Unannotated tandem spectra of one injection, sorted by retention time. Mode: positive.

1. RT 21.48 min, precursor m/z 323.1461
	323.1469, 1000
	62.9819, 43
	291.1952, 33
	198.7746, 33
	109.1014, 32
	284.7711, 28
	183.9379, 26
	56.0703, 26
	109.0933, 24
	56.0743, 24

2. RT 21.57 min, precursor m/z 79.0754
	63.9979, 1000
	61.0108, 344
	62.0187, 87
	62.9901, 36

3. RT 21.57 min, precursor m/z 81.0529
	81.0530, 1000
	65.9937, 151
	63.0066, 53
	79.0543, 19
	64.0145, 13
	54.0422, 8
	53.0389, 7
	64.9859, 7

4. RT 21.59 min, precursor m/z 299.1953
	299.1968, 1000
	62.9820, 46
	57.0702, 39
	117.1173, 38
	95.0858, 34

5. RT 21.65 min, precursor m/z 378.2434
	319.2608, 1000
	81.9723, 454
	378.2444, 312
	211.1693, 30
	211.1795, 26
	95.8959, 24

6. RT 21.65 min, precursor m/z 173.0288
	159.0133, 1000
	173.0291, 286
	130.9821, 104
	144.9976, 100
	156.9978, 61
	116.9662, 56
	155.0704, 24
	111.0444, 21
	131.0858, 18
	141.0027, 16

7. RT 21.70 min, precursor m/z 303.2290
	303.2306, 1000
	121.1011, 504
	95.0852, 467
	285.1466, 396
	285.2215, 396
	211.8925, 391
	113.8502, 300
	114.1558, 271

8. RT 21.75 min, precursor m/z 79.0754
	63.9979, 1000
	61.0109, 336
	62.0187, 79
	62.9901, 35

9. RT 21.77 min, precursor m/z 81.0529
	81.0530, 1000
	65.9937, 155
	63.0067, 54
	79.0543, 20
	64.0145, 11
	54.0423, 8
	53.0389, 6

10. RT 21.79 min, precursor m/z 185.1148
	185.1152, 1000
	157.1014, 146
	139.0420, 66
	129.0180, 47
	71.0168, 32

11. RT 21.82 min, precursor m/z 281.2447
	208.2384, 1000
	62.9819, 694
	83.0857, 497
	233.1179, 389
	272.1878, 369
	54.0335, 361
	98.0291, 339
	252.2206, 335
	93.0591, 333
	107.1026, 328

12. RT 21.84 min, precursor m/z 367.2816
	367.2822, 1000
	299.1960, 140
	90.9768, 66
	285.2984, 48
	81.0703, 45
	184.8118, 45
	151.8737, 42
	257.9072, 41
	203.9547, 41
	62.9820, 40

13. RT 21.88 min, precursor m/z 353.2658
	353.2664, 1000
	210.0748, 105
	90.9768, 100
	109.1015, 87
	80.9480, 68
	308.2948, 65
	340.8928, 57
	216.9873, 53
	95.0856, 52
	168.9912, 51

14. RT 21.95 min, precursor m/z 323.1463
	323.1455, 1000
	207.9305, 78
	291.1934, 29
	62.9819, 28
	107.8876, 23
	291.1563, 22
	73.0570, 21
	75.0022, 20

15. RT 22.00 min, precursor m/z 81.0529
	81.0529, 1000
	65.9937, 167
	63.0066, 53
	79.0543, 18
	64.0144, 12
	54.0422, 8
	53.0389, 6

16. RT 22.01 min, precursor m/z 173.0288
	159.0134, 1000
	173.0291, 278
	130.9821, 103
	144.9977, 99
	156.9978, 70
	116.9663, 54
	155.0705, 24
	131.0858, 21
	111.0443, 17
	141.0028, 14

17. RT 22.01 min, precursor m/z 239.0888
	239.0894, 1000
	72.9535, 36
	50.9104, 31

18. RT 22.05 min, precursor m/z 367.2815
	367.2817, 1000
	299.1957, 103
	59.0493, 53
	95.0856, 40
	109.1016, 39
	62.9820, 37
	67.0543, 34
	56.0662, 32
	142.9392, 31

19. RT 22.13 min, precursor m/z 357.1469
	357.1475, 1000
	142.9389, 22
	73.0468, 17
	91.0574, 16
	307.9417, 13
	136.8440, 13
	334.9424, 13
	73.0650, 12
	62.9753, 12
	119.0850, 11

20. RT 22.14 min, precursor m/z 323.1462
	323.1463, 1000
	291.1559, 33
	62.9821, 28
	267.2498, 26
	317.3949, 25
	265.2997, 25
	210.8556, 24
	125.0309, 23
	173.2237, 22
	276.7421, 22

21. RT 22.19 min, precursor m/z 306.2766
	306.2771, 1000
	207.7868, 656
	182.9007, 214
	90.9768, 200
	147.1045, 194
	264.7057, 181
	61.9607, 172

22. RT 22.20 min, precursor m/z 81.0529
	81.0530, 1000
	65.9937, 136
	63.0067, 46
	79.0544, 15
	64.0145, 13
	54.0423, 10
	53.0389, 5

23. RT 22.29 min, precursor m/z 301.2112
	301.2129, 1000
	189.0159, 104
	207.9118, 59
	171.0053, 51
	243.7920, 23
	210.1664, 22
	81.0702, 21
	261.7664, 19

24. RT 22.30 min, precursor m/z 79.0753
	63.9979, 1000
	61.0108, 332
	62.0187, 82
	62.9901, 35

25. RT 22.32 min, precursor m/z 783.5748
	393.2977, 1000
	413.2665, 457
	301.2115, 156
	301.1413, 128
	281.1722, 34
	90.9767, 33
	171.0055, 26
	189.0163, 26

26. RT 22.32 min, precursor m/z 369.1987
	301.2115, 1000
	90.9768, 215
	327.0794, 38
	324.3266, 32
	109.1015, 18
	208.9690, 18
	107.0494, 18
	208.9596, 16
	147.1168, 15
	57.0702, 14

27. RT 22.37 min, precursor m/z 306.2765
	306.2780, 1000
	269.9539, 332
	212.8910, 322
	222.8389, 318
	108.9412, 313

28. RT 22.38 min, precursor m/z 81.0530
	81.0530, 1000
	65.9937, 156
	63.0066, 51
	79.0543, 18
	64.0145, 11
	54.0422, 11
	53.0389, 6

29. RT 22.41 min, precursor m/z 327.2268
	327.2273, 1000
	67.0543, 24
	89.0598, 22
	109.1013, 18
	142.9384, 11
	101.9629, 9
	82.9728, 9
	57.0700, 9
	121.1013, 9
	315.1011, 8

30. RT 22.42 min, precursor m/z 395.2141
	327.2273, 1000
	327.1004, 310
	90.9769, 142
	395.2191, 44
	327.1221, 21
	62.9818, 12
	89.0598, 12
	152.9409, 11
	184.1351, 11
	103.9489, 11

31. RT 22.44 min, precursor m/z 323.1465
	323.1451, 1000
	62.9819, 54
	80.0251, 30
	109.1013, 29
	152.1789, 29
	241.8816, 29
	155.9302, 29
	187.0966, 29
	213.9189, 27

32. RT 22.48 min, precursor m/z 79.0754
	63.9979, 1000
	61.0109, 337
	62.0187, 84
	62.9901, 34

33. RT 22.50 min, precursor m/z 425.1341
	357.1473, 1000
	365.1938, 599
	281.1361, 195
	309.1315, 61
	207.0633, 43
	109.1015, 41
	95.0856, 39
	369.1526, 38
	327.1418, 36
	149.1323, 31

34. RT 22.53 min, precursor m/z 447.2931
	447.2930, 1000
	106.9508, 50
	174.9383, 20
	158.9645, 17
	90.9769, 15
	311.1248, 12
	415.1524, 9
	89.8735, 8
	159.1535, 7
	68.0745, 7

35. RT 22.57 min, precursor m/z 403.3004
	403.3010, 1000
	331.2095, 808
	240.1522, 645
	329.2424, 142
	371.1640, 88
	284.2662, 87
	241.1594, 79
	336.7850, 77
	83.9066, 73
	213.9878, 71

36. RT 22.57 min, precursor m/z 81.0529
	81.0530, 1000
	65.9937, 153
	63.0067, 47
	79.0543, 14
	64.0145, 14
	54.0422, 7

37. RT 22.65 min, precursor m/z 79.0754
	63.9980, 1000
	61.0109, 342
	62.0187, 86
	62.9902, 37

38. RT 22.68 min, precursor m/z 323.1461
	323.1455, 1000
	209.0082, 71
	91.0543, 35
	73.9286, 31
	52.9133, 29
	248.1532, 29
	50.0029, 28
	267.2408, 25
	74.8855, 24
	84.8971, 24

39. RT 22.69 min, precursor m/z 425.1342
	357.1472, 1000
	365.1938, 479
	281.1362, 153
	191.1067, 43
	309.1313, 42
	207.0630, 28
	327.1414, 28
	173.0963, 27
	369.1523, 25
	383.2044, 20

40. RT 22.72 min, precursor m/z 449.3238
	381.1476, 1000
	339.2896, 497
	143.9530, 431
	108.9490, 428
	420.9548, 384
	261.1203, 373
	87.0067, 368
	120.8781, 360
	55.9180, 355
	261.8508, 354

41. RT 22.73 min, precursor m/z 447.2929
	447.2933, 1000
	106.9508, 57
	174.9385, 26
	90.9768, 18
	158.9641, 12
	142.9385, 9
	335.2205, 8
	311.1246, 8
	243.9328, 7
	310.9489, 7

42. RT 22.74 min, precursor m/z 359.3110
	327.1005, 1000
	211.2395, 306
	359.3131, 266
	124.0931, 226
	88.9378, 206
	105.9530, 198

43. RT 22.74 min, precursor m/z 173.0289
	159.0135, 1000
	173.0292, 243
	130.9821, 91
	144.9977, 84
	116.9664, 55
	156.9975, 49
	111.0443, 18
	154.9821, 15
	145.1015, 13
	155.0706, 12

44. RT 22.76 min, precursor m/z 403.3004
	240.1521, 1000
	403.3014, 973
	331.2091, 826
	241.1605, 174
	371.1635, 135
	186.1384, 97
	215.7907, 69
	335.8770, 68
	62.9820, 67
	157.0150, 67

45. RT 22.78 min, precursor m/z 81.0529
	81.0530, 1000
	65.9937, 144
	63.0067, 51
	79.0543, 15
	64.0144, 13
	54.0422, 9
	53.0389, 6

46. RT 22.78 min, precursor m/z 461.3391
	461.3396, 1000
	389.2517, 113
	62.9818, 15
	325.2121, 12
	76.0178, 11
	335.1921, 11
	75.0524, 11
	105.0573, 11
	90.0859, 10
	451.3785, 10

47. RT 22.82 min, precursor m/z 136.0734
	136.0760, 1000
	117.9925, 174

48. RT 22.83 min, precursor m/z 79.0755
	63.9979, 1000
	61.0109, 345
	62.0187, 86
	62.9901, 35

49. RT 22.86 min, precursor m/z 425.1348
	357.1473, 1000
	365.1938, 457
	281.1361, 139
	309.1317, 40
	327.1426, 37
	207.0626, 20
	369.1523, 20
	375.1579, 17
	322.3105, 15
	109.1012, 12

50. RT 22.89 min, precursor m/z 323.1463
	323.1464, 1000
	62.9819, 39
	182.9516, 35
	93.9219, 30
	184.1775, 30
	55.9695, 29
	174.0964, 29
	88.0212, 29
	59.8900, 28

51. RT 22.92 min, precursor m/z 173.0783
	159.0134, 1000
	173.0787, 643
	144.9977, 109
	130.9821, 101
	116.9663, 53
	156.9977, 47
	111.0442, 21
	155.0707, 18
	131.0858, 13
	141.0030, 12

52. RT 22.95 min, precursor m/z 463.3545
	463.3544, 1000
	327.1005, 256
	327.2275, 115
	90.9768, 57
	122.9247, 25
	106.9510, 18
	162.0548, 16
	123.9405, 16
	124.9603, 16
	77.1027, 15

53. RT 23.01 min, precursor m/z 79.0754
	63.9979, 1000
	61.0109, 334
	62.0187, 81
	62.9901, 37

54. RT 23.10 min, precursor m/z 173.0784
	159.0134, 1000
	173.0788, 730
	144.9977, 104
	130.9821, 95
	156.9975, 62
	116.9664, 41
	155.0705, 15
	111.0445, 14
	126.9872, 11
	141.0032, 11

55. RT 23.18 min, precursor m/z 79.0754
	63.9979, 1000
	61.0109, 345
	62.0187, 83
	62.9901, 35

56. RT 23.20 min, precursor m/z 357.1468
	357.1473, 1000
	208.9152, 27
	325.1410, 11
	142.8941, 10
	85.0531, 10
	299.7057, 9

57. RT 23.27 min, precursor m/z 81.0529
	81.0530, 1000
	65.9937, 143
	63.0067, 49
	79.0544, 14
	64.0144, 10
	54.0422, 7
	64.9859, 5

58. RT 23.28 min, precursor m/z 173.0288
	159.0134, 1000
	173.0292, 259
	144.9977, 98
	130.9820, 87
	156.9977, 63
	116.9664, 56
	155.0705, 22
	111.0443, 15
	141.0027, 13
	131.0854, 13

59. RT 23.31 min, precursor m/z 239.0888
	239.0895, 1000
	199.8737, 41

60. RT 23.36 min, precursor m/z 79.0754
	63.9979, 1000
	61.0109, 324
	62.0187, 78
	62.9901, 34

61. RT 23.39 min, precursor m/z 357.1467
	357.1474, 1000
	195.7713, 10
	102.0867, 10
	139.0523, 10
	89.0085, 9
	97.1273, 9

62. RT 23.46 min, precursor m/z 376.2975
	158.0183, 1000
	222.8314, 934
	234.2272, 896
	232.1669, 885
	115.9492, 881
	82.9982, 856
	67.0725, 824
	245.9188, 814

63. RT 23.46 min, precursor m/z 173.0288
	159.0134, 1000
	173.0291, 280
	144.9977, 110
	130.9820, 91
	156.9977, 61
	116.9662, 48
	171.0133, 19
	155.0705, 18
	141.0025, 16
	111.0446, 14

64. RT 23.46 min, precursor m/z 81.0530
	81.0530, 1000
	65.9937, 110
	63.0067, 37
	79.0544, 18
	64.0145, 8
	54.0422, 7
	64.9859, 6

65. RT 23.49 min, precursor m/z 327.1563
	327.1568, 1000
	57.0702, 101
	89.0599, 77
	67.0544, 67
	233.0368, 64
	109.1015, 56
	62.9819, 47
	81.0701, 46
	229.1025, 46
	310.3690, 46

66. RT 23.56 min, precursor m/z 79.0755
	63.9979, 1000
	61.0109, 345
	62.0187, 84
	62.9901, 35

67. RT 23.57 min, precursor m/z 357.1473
	357.1473, 1000
	118.8528, 18
	302.1357, 16
	68.0663, 14
	165.9735, 14

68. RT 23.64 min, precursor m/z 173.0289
	159.0134, 1000
	173.0291, 287
	144.9977, 115
	130.9821, 88
	116.9665, 59
	156.9978, 59
	111.0442, 19
	155.0703, 13
	171.0134, 13
	141.0029, 13

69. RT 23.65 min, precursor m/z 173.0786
	159.0134, 1000
	173.0788, 721
	144.9978, 108
	130.9821, 86
	156.9978, 58
	116.9663, 48
	155.0702, 17
	111.0442, 17
	141.0026, 16
	154.9818, 13

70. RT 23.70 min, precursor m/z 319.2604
	95.0858, 1000
	81.0700, 913
	109.1015, 661
	210.0810, 550
	261.1307, 489
	137.1328, 381
	123.1169, 350
	69.0700, 349
	97.1013, 333
	151.8975, 329

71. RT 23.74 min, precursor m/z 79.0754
	63.9979, 1000
	61.0109, 342
	62.0187, 84
	62.9901, 35

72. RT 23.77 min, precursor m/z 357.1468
	357.1474, 1000
	325.1415, 40
	67.0376, 20
	142.9388, 20
	337.8094, 19
	91.0095, 18
	86.0224, 18
	119.9112, 18
	193.7676, 17
	94.9399, 16

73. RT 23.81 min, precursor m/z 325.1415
	142.9388, 1000
	325.1422, 492
	86.0965, 54
	213.2352, 28
	150.0490, 24
	318.2455, 24
	233.1651, 23
	233.0601, 21

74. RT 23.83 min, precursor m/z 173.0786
	159.0134, 1000
	173.0787, 718
	130.9821, 108
	144.9977, 103
	156.9978, 72
	116.9664, 54
	111.0442, 16
	154.9821, 15
	141.0032, 13
	155.0703, 13

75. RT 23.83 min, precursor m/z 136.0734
	136.0218, 1000
	136.1124, 259
	136.0759, 103
	136.0620, 75

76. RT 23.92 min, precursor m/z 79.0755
	63.9980, 1000
	61.0109, 326
	62.0187, 77
	62.9902, 34

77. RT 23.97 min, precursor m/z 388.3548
	388.3554, 1000
	329.3589, 85
	133.0859, 79
	163.1327, 79
	212.9667, 71
	108.8896, 68

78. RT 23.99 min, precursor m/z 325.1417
	142.9388, 1000
	325.1417, 451
	86.0966, 36
	74.9453, 19
	220.1619, 17
	111.0550, 16

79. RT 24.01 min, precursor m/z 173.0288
	159.0134, 1000
	173.0291, 244
	144.9977, 106
	130.9821, 99
	156.9977, 80
	116.9662, 49
	154.9818, 16
	155.0707, 12
	141.0023, 12
	162.8724, 11

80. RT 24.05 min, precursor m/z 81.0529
	81.0530, 1000
	65.9938, 129
	63.0067, 49
	79.0544, 19
	64.0145, 13
	54.0422, 7
	53.0389, 6
	64.9860, 5

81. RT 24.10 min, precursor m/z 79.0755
	63.9979, 1000
	61.0109, 339
	62.0187, 84
	62.9901, 35

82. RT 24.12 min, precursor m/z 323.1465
	323.1464, 1000
	62.9820, 63
	254.0626, 43
	76.0709, 41
	118.8589, 40
	171.2127, 40
	268.3082, 39
	143.9359, 36

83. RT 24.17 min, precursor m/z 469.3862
	469.3865, 1000
	329.1724, 124
	171.0054, 37
	401.1729, 13
	189.0159, 12

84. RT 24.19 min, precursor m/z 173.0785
	159.0134, 1000
	173.0788, 708
	144.9978, 106
	130.9820, 106
	156.9978, 59
	116.9665, 42
	111.0444, 20
	155.0707, 17
	141.0029, 15
	171.0131, 13

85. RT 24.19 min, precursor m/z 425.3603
	425.3604, 1000
	365.1937, 260
	357.1471, 83
	281.1360, 81
	309.1313, 26
	207.0632, 17
	71.0855, 15
	369.1517, 14
	322.3102, 12
	327.1411, 12

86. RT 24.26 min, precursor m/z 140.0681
	140.0683, 1000
	74.0965, 564
	114.0890, 101
	54.0167, 35
	61.9200, 34
	79.0268, 30

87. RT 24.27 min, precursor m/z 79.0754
	63.9979, 1000
	61.0108, 330
	62.0187, 87
	62.9901, 37

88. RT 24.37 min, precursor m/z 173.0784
	159.0134, 1000
	173.0787, 571
	144.9977, 107
	130.9821, 100
	156.9978, 58
	116.9665, 41
	141.0029, 16
	131.0856, 14
	154.9824, 10

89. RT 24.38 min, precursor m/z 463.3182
	327.1004, 1000
	327.2263, 412
	122.9248, 280
	90.9768, 145
	106.9511, 143
	395.0876, 119
	436.4137, 103
	346.3605, 88
	207.7808, 82
	242.0070, 81

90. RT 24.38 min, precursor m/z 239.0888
	239.0894, 1000
	211.0125, 115
	225.0278, 81
	225.0558, 48
	57.0662, 46
	147.9246, 43
	52.0273, 41

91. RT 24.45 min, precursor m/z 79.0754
	63.9979, 1000
	61.0109, 333
	62.0187, 81
	62.9901, 35

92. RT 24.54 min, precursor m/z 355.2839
	57.0702, 1000
	355.2823, 592
	127.1119, 444
	71.0857, 334
	95.0857, 236
	81.0700, 216
	155.1432, 216
	85.1013, 214
	67.0544, 126
	109.1014, 124

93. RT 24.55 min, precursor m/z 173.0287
	159.0133, 1000
	173.0290, 239
	130.9820, 102
	144.9977, 94
	156.9976, 57
	116.9663, 55
	111.0442, 24
	155.0706, 17
	145.1014, 13
	154.9824, 12

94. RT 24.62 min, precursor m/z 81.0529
	81.0529, 1000
	65.9937, 172
	63.0066, 59
	79.0544, 23
	64.0145, 14
	53.0389, 7
	54.0423, 7
	64.9859, 6

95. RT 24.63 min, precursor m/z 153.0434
	106.9638, 1000
	104.9483, 657
	120.9795, 510
	118.9639, 223
	88.9527, 215
	122.9588, 135
	134.9587, 101
	116.9482, 72
	125.0391, 66
	56.9650, 66

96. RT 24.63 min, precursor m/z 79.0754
	63.9979, 1000
	61.0108, 337
	62.0187, 84
	62.9901, 32

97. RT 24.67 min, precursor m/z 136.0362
	71.9520, 1000
	105.1099, 71
	118.1579, 67

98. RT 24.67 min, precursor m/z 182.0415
	84.9598, 1000
	85.9632, 373
	102.9703, 135
	134.9968, 81
	116.9863, 78
	117.9896, 58
	150.0272, 55
	135.9999, 51
	103.9739, 46
	149.0128, 39

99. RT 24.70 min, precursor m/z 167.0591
	56.9651, 1000
	70.9806, 991
	88.9912, 512
	84.9599, 461
	121.0171, 204
	107.0017, 152
	103.0068, 101
	102.9705, 59
	116.9861, 55
	74.9754, 48

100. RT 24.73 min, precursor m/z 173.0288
	159.0134, 1000
	173.0291, 280
	144.9978, 98
	130.9821, 94
	156.9978, 63
	116.9664, 62
	76.9281, 27
	127.0348, 20
	111.0443, 18
	155.0707, 17

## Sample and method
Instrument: Q Exactive HF
Preparation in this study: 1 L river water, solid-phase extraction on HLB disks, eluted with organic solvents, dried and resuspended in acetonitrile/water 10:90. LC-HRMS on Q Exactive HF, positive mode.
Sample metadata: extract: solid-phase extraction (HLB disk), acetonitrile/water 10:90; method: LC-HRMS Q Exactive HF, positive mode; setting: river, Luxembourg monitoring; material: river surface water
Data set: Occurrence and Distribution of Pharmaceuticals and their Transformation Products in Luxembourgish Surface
